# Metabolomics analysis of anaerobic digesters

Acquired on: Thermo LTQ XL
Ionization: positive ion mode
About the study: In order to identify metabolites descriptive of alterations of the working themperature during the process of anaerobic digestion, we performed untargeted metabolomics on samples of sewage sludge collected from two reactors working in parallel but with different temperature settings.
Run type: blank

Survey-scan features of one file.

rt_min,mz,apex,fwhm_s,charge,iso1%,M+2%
1.01,74.096,6.1e5,4,-,-,-
1.02,59.060,6.3e5,6,1,1,-
1.04,324.069,6.9e5,23,1,3,4
1.05,79.989,6.6e5,5,-,-,-
1.05,140.002,6.0e5,5,-,-,-
1.07,74.096,6.7e5,6,1,3,-
1.08,88.075,4.6e5,4,-,-,-
1.10,79.989,6.9e5,8,-,-,-
1.11,74.096,6.3e5,5,-,-,-
1.14,88.075,5.0e5,4,-,-,-
1.19,88.075,5.2e5,9,-,-,-
1.21,79.989,5.2e5,6,-,-,-
1.27,130.159,6.3e5,13,-,-,-
1.28,74.096,5.6e5,5,-,-,-
1.28,79.989,5.3e5,6,-,-,-
1.31,79.989,7.1e5,5,-,-,-
1.31,130.159,6.1e5,6,-,-,-
1.38,79.989,6.2e5,7,-,-,-
1.41,164.110,4.4e5,18,-,-,-
1.42,88.075,4.7e5,6,1,2,-
1.44,130.159,5.9e5,7,-,-,-
1.48,79.989,6.3e5,6,-,-,-
1.48,88.075,5.1e5,7,-,-,-
1.50,130.159,4.8e5,4,-,-,-
1.56,74.096,5.6e5,5,-,-,-
1.58,130.159,6.1e5,9,-,-,-
1.66,74.096,5.1e5,4,-,-,-
1.69,74.096,5.7e5,4,-,-,-
1.70,79.989,4.9e5,5,-,-,-
1.72,74.096,5.3e5,4,-,-,-
1.73,79.989,6.1e5,3,-,-,-
1.73,88.075,5.0e5,11,-,-,-
1.80,74.096,4.8e5,4,-,-,-
1.80,88.075,4.7e5,4,-,-,-
1.83,79.989,6.1e5,6,1,2,6
1.83,74.096,5.3e5,3,-,-,-
1.83,88.075,5.1e5,6,-,-,-
1.86,130.159,5.6e5,12,-,-,-
1.86,74.096,5.5e5,11,-,-,-
1.86,79.989,5.5e5,8,-,-,-
1.86,88.075,4.8e5,6,-,-,-
1.92,88.075,5.1e5,12,-,-,-
1.95,79.989,5.7e5,4,-,-,-
1.95,130.159,5.4e5,5,-,-,-
1.98,79.989,5.1e5,4,-,-,-
1.98,74.096,4.7e5,5,-,-,-
2.03,88.075,5.1e5,6,-,-,-
2.05,79.989,6.0e5,7,-,-,-
2.06,74.096,4.5e5,6,-,-,-
2.08,88.075,5.0e5,4,-,-,-
2.11,79.989,5.0e5,4,1,2,-
2.16,130.159,5.7e5,24,-,-,-
2.16,74.096,5.6e5,8,-,-,-
2.19,79.989,5.5e5,6,-,-,-
2.30,74.096,5.5e5,7,-,-,-
2.30,88.075,5.0e5,19,1,2,-
2.31,79.989,6.1e5,8,-,-,-
2.39,79.989,6.0e5,13,-,-,-
2.45,88.075,5.1e5,7,1,2,-
2.47,74.096,4.5e5,7,1,3,-
2.50,130.159,5.7e5,10,-,-,-
2.50,74.096,5.6e5,13,1,2,-
2.53,88.075,4.7e5,7,-,-,-
2.55,88.075,4.7e5,7,-,-,-
2.56,130.159,5.4e5,5,-,-,-
2.59,79.989,5.7e5,6,-,-,-
2.59,88.075,5.0e5,8,-,-,-
2.59,74.096,4.8e5,6,-,-,-
2.66,79.989,6.0e5,7,-,-,-
2.66,130.159,5.6e5,9,-,-,-
2.66,74.096,5.3e5,7,-,-,-
2.69,79.989,5.8e5,8,-,-,-
2.69,88.075,4.8e5,4,1,2,-
2.81,130.159,5.9e5,17,-,-,-
2.81,88.075,5.3e5,11,-,-,-
2.83,74.096,5.4e5,13,-,-,-
2.86,79.989,5.9e5,5,-,-,-
2.88,74.096,5.9e5,7,-,-,-
2.88,88.075,5.4e5,6,1,2,-
2.95,88.075,4.6e5,5,-,-,-
2.97,79.989,6.7e5,4,1,1,-
3.00,79.989,6.5e5,6,-,-,-
3.03,88.075,5.3e5,7,-,-,-
3.05,74.096,5.3e5,6,-,-,-
3.06,88.075,4.8e5,6,-,-,-
3.14,74.096,5.5e5,8,-,-,-
3.20,79.989,6.4e5,4,-,-,-
3.20,130.159,5.8e5,4,-,-,-
3.28,130.159,5.5e5,8,-,-,-
3.30,79.989,5.9e5,5,-,-,-
3.36,74.096,5.4e5,15,-,-,-
3.36,88.075,5.1e5,7,-,-,-
3.37,79.989,6.6e5,7,-,-,-
3.37,130.159,5.5e5,5,-,-,-
3.47,74.096,5.3e5,6,-,-,-
3.48,79.989,6.1e5,5,-,-,-
3.55,79.989,6.7e5,10,-,-,-
3.59,88.075,5.0e5,9,-,-,-
3.61,79.989,5.8e5,5,-,-,-
3.64,130.159,5.5e5,7,-,-,-
3.64,74.096,5.2e5,6,-,-,-
3.66,79.989,6.4e5,5,-,-,-
3.69,79.989,5.5e5,5,-,-,-
3.86,130.159,5.9e5,12,-,-,-
3.87,79.989,7.6e5,10,1,1,-
3.89,74.096,5.7e5,16,-,-,-
3.89,88.075,5.4e5,12,-,-,-
4.02,130.159,5.2e5,7,-,-,-
4.02,88.075,4.9e5,6,-,-,-
4.05,79.989,6.5e5,11,-,-,-
4.06,74.096,5.3e5,10,-,-,-
4.16,79.989,6.9e5,6,-,-,-
4.16,88.075,5.2e5,10,-,-,-
4.22,130.159,6.0e5,7,-,-,-
4.22,88.075,5.4e5,5,-,-,-
4.23,79.989,7.0e5,7,-,-,-
4.30,79.989,6.5e5,8,1,1,-
4.30,74.096,5.2e5,15,-,-,-
4.34,88.075,5.2e5,13,1,2,-
4.36,130.159,5.3e5,8,-,-,-
4.36,74.096,4.8e5,7,-,-,-
4.38,79.989,6.7e5,4,-,-,-
4.39,130.159,5.9e5,15,-,-,-
4.41,79.989,7.0e5,5,-,-,-
4.47,88.075,5.3e5,6,-,-,-
4.50,79.989,6.8e5,7,1,1,-
4.52,74.096,5.2e5,4,-,-,-
4.56,74.096,4.7e5,4,-,-,-
4.58,79.989,6.9e5,5,-,-,-
4.63,88.075,5.4e5,10,-,-,-
4.63,74.096,4.6e5,4,-,-,-
4.67,79.989,7.7e5,8,1,1,-
4.70,79.989,7.1e5,5,-,-,-
4.70,74.096,5.7e5,7,1,2,-
4.77,88.075,5.5e5,17,1,2,-
4.80,79.989,7.6e5,7,1,1,5
4.88,74.096,5.2e5,4,-,-,-
4.91,79.989,7.3e5,4,-,-,-
4.91,74.096,5.5e5,4,-,-,-
4.91,88.075,5.2e5,4,-,-,-
4.95,79.989,8.2e5,6,1,2,-
5.03,79.989,7.9e5,5,-,-,-
5.03,88.075,5.4e5,6,-,-,-
5.05,130.159,6.2e5,8,-,-,-
5.06,74.096,5.6e5,6,-,-,-
5.09,88.075,5.3e5,4,-,-,-
5.12,79.989,7.2e5,6,-,-,-
5.12,130.159,5.4e5,4,-,-,-
5.14,88.075,5.3e5,15,-,-,-
5.15,74.096,5.6e5,7,-,-,-
5.17,79.989,8.2e5,9,-,-,-
5.23,79.989,8.0e5,7,-,-,-
5.28,79.989,8.1e5,6,-,-,-
5.28,164.110,4.2e5,17,-,-,-
5.29,130.159,5.8e5,11,-,-,-
5.36,88.075,5.3e5,5,-,-,-
5.37,79.989,8.2e5,4,1,1,-
5.37,130.159,5.3e5,3,-,-,-
5.42,130.159,6.0e5,6,-,-,-
5.43,79.989,9.7e5,8,-,-,-
5.43,88.075,5.4e5,7,-,-,-
5.45,74.096,5.5e5,6,-,-,-
5.45,164.110,5.0e5,10,-,-,-
5.48,130.159,6.1e5,9,-,-,-
5.48,88.075,5.1e5,6,1,2,-
5.56,164.110,5.9e5,6,1,4,-
5.57,130.159,5.5e5,4,-,-,-
5.60,74.096,5.8e5,11,-,-,-
5.62,88.075,4.4e5,6,-,-,-
5.63,130.159,5.2e5,7,-,-,-
5.68,59.060,4.1e5,6,-,-,-
5.69,79.989,9.1e5,9,-,-,-
5.71,130.159,5.9e5,15,-,-,-
5.74,79.989,1.1e6,4,-,-,-
5.76,59.060,4.6e5,7,-,-,-
5.83,79.989,1.2e6,6,-,-,-
5.83,164.110,8.8e5,12,-,-,-
5.83,88.075,5.0e5,5,1,4,-
5.85,74.096,5.7e5,16,1,2,-
5.85,140.002,4.3e5,8,-,-,-
5.86,59.060,5.2e5,7,-,-,-
5.92,88.075,4.4e5,13,-,-,-
5.94,164.110,1.1e6,5,-,-,-
5.95,79.989,1.1e6,4,1,1,-
5.95,140.002,5.1e5,8,-,-,-
6.00,59.060,5.4e5,3,-,-,-
6.03,140.002,6.8e5,4,-,-,-
6.04,59.060,5.9e5,5,-,-,-
6.09,79.989,1.2e6,10,-,-,-
6.10,88.075,4.2e5,5,-,-,-
6.12,140.002,7.2e5,5,-,-,-
6.13,79.989,1.2e6,5,-,-,-
6.15,164.110,1.3e6,14,-,-,-
6.16,181.028,4.6e5,8,-,-,-
6.18,79.989,1.3e6,5,-,-,-
6.19,130.159,6.0e5,4,-,-,-
6.21,140.002,7.7e5,7,1,3,-
6.24,181.028,4.7e5,5,1,4,-
6.27,164.110,1.6e6,7,-,-,-
6.27,79.989,1.3e6,11,-,-,-
6.27,59.060,7.8e5,14,-,-,-
6.28,324.069,8.6e5,63,1,6,-
6.28,74.096,5.5e5,18,-,-,-
6.28,181.028,5.5e5,15,1,3,-
6.30,140.002,8.3e5,12,-,-,-
6.30,59.060,6.5e5,5,-,-,-
6.36,59.060,7.1e5,5,-,-,-
6.37,74.096,5.2e5,5,-,-,-
6.39,164.110,1.9e6,7,-,-,-
6.39,130.159,6.4e5,11,-,-,-
6.45,164.110,1.9e6,4,-,-,-
6.45,79.989,7.7e5,4,-,-,-
6.45,140.002,6.6e5,15,-,-,-
6.45,74.096,5.0e5,4,-,-,-
6.48,79.989,8.6e5,16,-,-,-
6.50,59.060,7.0e5,10,-,-,-
6.51,74.096,4.8e5,6,-,-,-
6.57,164.110,2.0e6,6,-,-,-
6.57,59.060,6.1e5,4,-,-,-
6.60,59.060,7.0e5,9,-,-,-
6.63,74.096,4.5e5,5,-,-,-
6.66,130.159,6.7e5,9,-,-,-
6.71,59.060,6.6e5,4,-,-,-
6.74,59.060,7.0e5,5,-,-,-
6.80,74.096,4.2e5,5,-,-,-
6.82,130.159,7.5e5,6,-,-,-
6.82,59.060,7.3e5,6,-,-,-
6.83,164.110,2.5e6,16,-,-,-
6.91,74.096,4.5e5,9,-,-,-
6.94,130.159,6.7e5,6,-,-,-
6.97,164.110,2.5e6,10,-,-,-
6.97,59.060,7.0e5,11,-,-,-
7.02,59.060,6.5e5,7,-,-,-
7.03,164.110,2.7e6,10,-,-,-
7.03,130.159,7.1e5,4,-,-,-
7.08,59.060,7.6e5,8,-,-,-
7.14,130.159,6.8e5,9,-,-,-
7.14,140.001,4.4e5,14,-,-,-
7.25,130.159,6.4e5,5,-,-,-
7.25,74.096,5.3e5,5,-,-,-
7.25,140.002,5.0e5,8,-,-,-
7.26,59.060,7.6e5,9,-,-,-
7.32,59.060,7.7e5,7,-,-,-
7.35,164.110,3.0e6,15,-,-,-
7.40,59.060,7.0e5,6,-,-,-
7.41,140.002,5.1e5,8,-,-,-
7.43,130.159,8.5e5,8,-,-,-
7.44,59.060,7.8e5,5,-,-,-
7.44,74.096,5.1e5,12,-,-,-
7.49,140.002,5.5e5,5,-,-,-
7.52,59.060,8.6e5,6,-,-,-
7.53,130.159,7.6e5,7,-,-,-
7.60,59.060,7.4e5,4,-,-,-
7.69,74.096,5.9e5,15,-,-,-
7.72,164.110,3.6e6,20,-,-,-
7.73,59.060,8.2e5,7,-,-,-
7.73,123.091,6.1e5,10,1,3,-
7.78,123.091,6.2e5,5,1,2,-
7.81,140.002,6.6e5,21,-,-,-
7.81,123.091,6.3e5,5,1,2,-
7.84,59.060,1.0e6,9,-,-,-
7.84,74.096,7.2e5,14,-,-,-
7.88,130.159,7.7e5,11,-,-,-
7.88,123.091,7.0e5,8,-,-,-
7.96,59.060,9.4e5,10,-,-,-
8.00,164.110,3.7e6,7,-,-,-
8.03,74.096,6.3e5,10,-,-,-
8.06,164.110,3.9e6,6,1,0,-
8.06,181.028,3.9e5,14,-,-,-
8.17,140.002,6.4e5,6,-,-,-
8.20,140.002,7.1e5,6,-,-,-
8.21,59.060,1.0e6,9,-,-,-
8.21,74.096,6.7e5,5,-,-,-
8.27,164.110,4.0e6,5,-,-,-
8.27,59.060,8.7e5,6,-,-,-
8.27,130.159,7.5e5,10,-,-,-
8.29,74.096,7.2e5,4,-,-,-
8.32,164.110,4.5e6,9,-,-,-
8.33,59.060,1.0e6,8,-,-,-
8.33,130.159,7.4e5,13,-,-,-
8.42,59.060,1.0e6,6,-,-,-
8.45,74.096,6.9e5,11,-,-,-
8.48,140.002,8.0e5,8,-,-,-
8.51,123.091,5.9e5,13,-,-,-
8.54,59.060,9.6e5,3,-,-,-
8.59,123.091,5.3e5,6,-,-,-
8.62,74.096,7.2e5,11,-,-,-
8.63,59.060,1.2e6,12,-,-,-
8.63,140.002,8.9e5,12,-,-,-
8.66,79.989,3.9e5,4,-,-,-
8.71,74.096,7.6e5,7,-,-,-
8.71,130.159,7.4e5,9,-,-,-
8.72,164.110,3.8e6,4,-,-,-
8.78,79.989,4.1e5,11,-,-,-
8.81,181.028,5.0e5,4,-,-,-
8.84,140.002,9.5e5,8,-,-,-
8.85,59.060,1.0e6,4,-,-,-
8.87,140.002,8.1e5,6,-,-,-
8.88,130.159,7.0e5,8,-,-,-
8.91,130.159,7.4e5,4,-,-,-
8.91,79.989,4.6e5,5,-,-,-
8.93,164.110,4.7e6,15,-,-,-
8.94,74.096,6.9e5,4,-,-,-
8.97,140.002,9.5e5,11,-,-,-
9.05,74.096,9.0e5,5,-,-,-
9.06,164.110,4.8e6,16,-,-,-
9.06,79.989,4.6e5,7,-,-,-
9.09,59.060,9.9e5,6,-,-,-
9.11,130.159,8.3e5,11,-,-,-
9.11,181.028,4.8e5,8,-,-,-
9.12,59.060,1.2e6,4,-,-,-
9.17,59.060,1.4e6,6,-,-,-
9.18,181.028,4.8e5,14,-,-,-
9.20,79.989,4.7e5,11,-,-,-
9.23,59.060,1.7e6,7,1,2,-
9.23,74.096,7.5e5,7,-,-,-
9.26,140.002,1.0e6,4,-,-,-
9.28,59.060,1.7e6,4,-,-,-
9.30,130.159,7.7e5,6,-,-,-
9.31,59.060,1.8e6,15,-,-,-
9.33,164.110,3.3e6,5,-,-,-
9.37,164.110,3.9e6,7,-,-,-
9.37,344.167,9.9e5,31,-,-,-
9.37,158.996,7.0e5,35,-,-,-
9.40,74.096,9.0e5,16,-,-,-
9.43,79.989,4.3e5,4,-,-,-
9.45,140.002,1.1e6,5,-,-,-
9.49,79.989,4.3e5,12,-,-,-
9.51,74.096,8.9e5,8,1,4,-
9.52,130.159,9.0e5,4,-,-,-
9.54,140.002,1.1e6,7,-,-,-
9.60,164.110,5.0e6,14,-,-,-
9.61,74.096,8.5e5,4,-,-,-
9.62,59.060,9.2e5,13,-,-,-
9.70,79.989,4.5e5,4,1,2,-
9.71,130.159,8.9e5,6,-,-,-
9.73,164.110,5.8e6,4,1,0,-
9.74,140.002,1.2e6,10,-,-,-
9.74,74.096,9.9e5,12,-,-,-
9.74,79.989,4.7e5,4,1,2,5
9.77,59.060,7.1e5,6,1,2,-
9.77,158.996,7.0e5,13,-,-,-
9.80,74.096,8.7e5,4,-,-,-
9.85,181.028,6.2e5,11,-,-,-
9.89,74.096,8.9e5,6,-,-,-
9.95,79.989,5.0e5,18,-,-,-
9.96,164.110,6.1e6,17,-,-,-
9.98,130.159,8.8e5,5,-,-,-
10.01,181.028,7.0e5,10,-,-,-
10.02,140.002,1.3e6,12,-,-,-
10.07,74.096,9.0e5,8,-,-,-
10.07,59.060,6.3e5,16,-,-,-
10.08,164.110,6.2e6,4,-,-,-
10.08,130.159,8.4e5,6,-,-,-
10.08,158.996,7.7e5,11,-,-,-
10.14,74.096,7.6e5,4,-,-,-
10.19,59.060,5.2e5,4,-,-,-
10.20,130.159,8.4e5,8,-,-,-
10.23,158.996,7.1e5,5,-,-,-
10.27,74.096,9.0e5,5,-,-,-
10.27,59.060,5.5e5,12,-,-,-
10.33,181.028,7.7e5,12,-,-,-
10.35,130.159,8.3e5,20,-,-,-
10.36,140.002,1.3e6,5,-,-,-
10.36,74.096,8.8e5,5,-,-,-
10.41,74.096,9.1e5,4,-,-,-
10.42,74.096,8.6e5,4,-,-,-
10.42,79.989,3.9e5,66,-,-,-
10.44,164.110,6.5e6,22,-,-,-
10.44,140.002,1.5e6,9,-,-,-
10.48,181.028,7.8e5,16,-,-,-
10.50,158.996,8.3e5,16,-,-,-
10.54,164.110,6.8e6,7,-,-,-
10.57,140.002,1.4e6,5,-,-,-
10.60,59.060,5.0e5,27,-,-,-
10.66,200.023,4.2e6,194,-,-,-
10.66,140.002,1.5e6,4,-,-,-
10.66,181.028,8.5e5,9,-,-,-
10.67,74.096,9.6e5,19,-,-,-
10.75,164.110,7.0e6,8,-,-,-
10.76,308.096,9.9e5,34,-,-,-
10.76,130.159,8.6e5,15,-,-,-
10.76,158.996,8.2e5,14,-,-,-
10.77,74.096,8.5e5,7,-,-,-
10.82,130.159,8.7e5,7,-,-,-
10.82,181.028,8.2e5,9,-,-,-
10.85,140.002,1.4e6,4,-,-,-
10.91,74.096,8.2e5,7,1,3,-
10.95,59.060,5.1e5,4,-,-,-
10.98,74.096,9.2e5,6,-,-,-
11.00,130.159,8.6e5,9,-,-,-
11.01,158.996,8.0e5,34,-,-,-
11.02,74.096,8.5e5,4,-,-,-
11.04,59.060,5.2e5,4,-,-,-
11.13,140.002,1.4e6,11,-,-,-
11.13,74.096,9.8e5,4,-,-,-
11.13,130.159,8.8e5,5,-,-,-
11.13,59.060,5.4e5,5,-,-,-
11.17,59.060,4.9e5,11,-,-,-
11.19,287.117,9.9e5,200,1,6,-
